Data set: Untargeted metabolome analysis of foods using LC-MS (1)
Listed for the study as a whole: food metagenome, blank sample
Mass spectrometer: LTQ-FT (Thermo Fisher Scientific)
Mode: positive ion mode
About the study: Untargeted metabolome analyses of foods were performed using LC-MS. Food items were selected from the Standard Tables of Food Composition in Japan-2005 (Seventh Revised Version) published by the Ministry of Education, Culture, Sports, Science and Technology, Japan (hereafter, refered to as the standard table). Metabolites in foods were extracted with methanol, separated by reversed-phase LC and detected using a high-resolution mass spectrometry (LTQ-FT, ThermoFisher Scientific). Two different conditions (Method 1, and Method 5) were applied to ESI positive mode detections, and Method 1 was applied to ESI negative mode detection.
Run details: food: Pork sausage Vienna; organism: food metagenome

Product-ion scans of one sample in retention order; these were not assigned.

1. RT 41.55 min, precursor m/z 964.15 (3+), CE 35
strong (>30%): 1238.153 1955.599 1967.105 1975.846 1997.392 1998.961
medium (5-30%): 785.451 1294.600 1939.763 1952.408

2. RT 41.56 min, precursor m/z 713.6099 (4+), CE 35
strong (>30%): 677.312 870.094 870.719
medium (5-30%): 599.689 652.975 825.951 864.321 1929.001 1968.364 1996.513

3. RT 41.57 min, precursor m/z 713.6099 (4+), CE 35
strong (>30%): 870.089
medium (5-30%): 599.674 652.778 677.166
weak (<5%): 680.894 821.561 825.736 864.326 902.625 1148.965

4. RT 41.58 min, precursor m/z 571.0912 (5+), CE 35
strong (>30%): 652.939
medium (5-30%): 522.777 542.030 599.665 799.454 1999.429
weak (<5%): 619.679 653.839 676.896 766.892

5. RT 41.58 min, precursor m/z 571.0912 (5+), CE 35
strong (>30%): 653.062
medium (5-30%): 522.622 542.146 648.676
weak (<5%): 450.039 599.546 600.315 677.415 766.597 799.449

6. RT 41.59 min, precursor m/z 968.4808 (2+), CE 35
strong (>30%): 893.067 901.927 910.991
medium (5-30%): 858.565 867.508 884.111 1217.394 1460.774 1926.754 1932.432

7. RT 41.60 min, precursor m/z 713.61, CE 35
strong (>30%): 652.870 677.213
medium (5-30%): 593.470 599.529 643.851 680.724 689.346 695.224
weak (<5%): 667.277 699.446

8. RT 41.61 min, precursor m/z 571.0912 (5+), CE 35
strong (>30%): 652.977
medium (5-30%): 522.669 542.079 599.718 677.182
weak (<5%): 619.837 732.504 799.565 837.893 1931.858

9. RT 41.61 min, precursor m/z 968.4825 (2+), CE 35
strong (>30%): 849.524 858.451 867.486 892.881 901.922 910.991 1217.436 1460.928 1888.787
medium (5-30%): 950.649

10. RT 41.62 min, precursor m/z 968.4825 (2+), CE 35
strong (>30%): 893.163 902.239 911.312 1217.418
medium (5-30%): 858.610 867.552 1218.231 1460.612 1461.773 1913.710

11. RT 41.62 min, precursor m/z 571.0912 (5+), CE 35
strong (>30%): 653.029
medium (5-30%): 522.702 542.151 653.961 766.719 1998.349
weak (<5%): 638.421 648.405 732.913 1985.437

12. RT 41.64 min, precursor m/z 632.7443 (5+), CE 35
strong (>30%): 415.462 778.113
medium (5-30%): 473.913 554.761 603.459 693.837 702.100 739.209 750.270 779.152
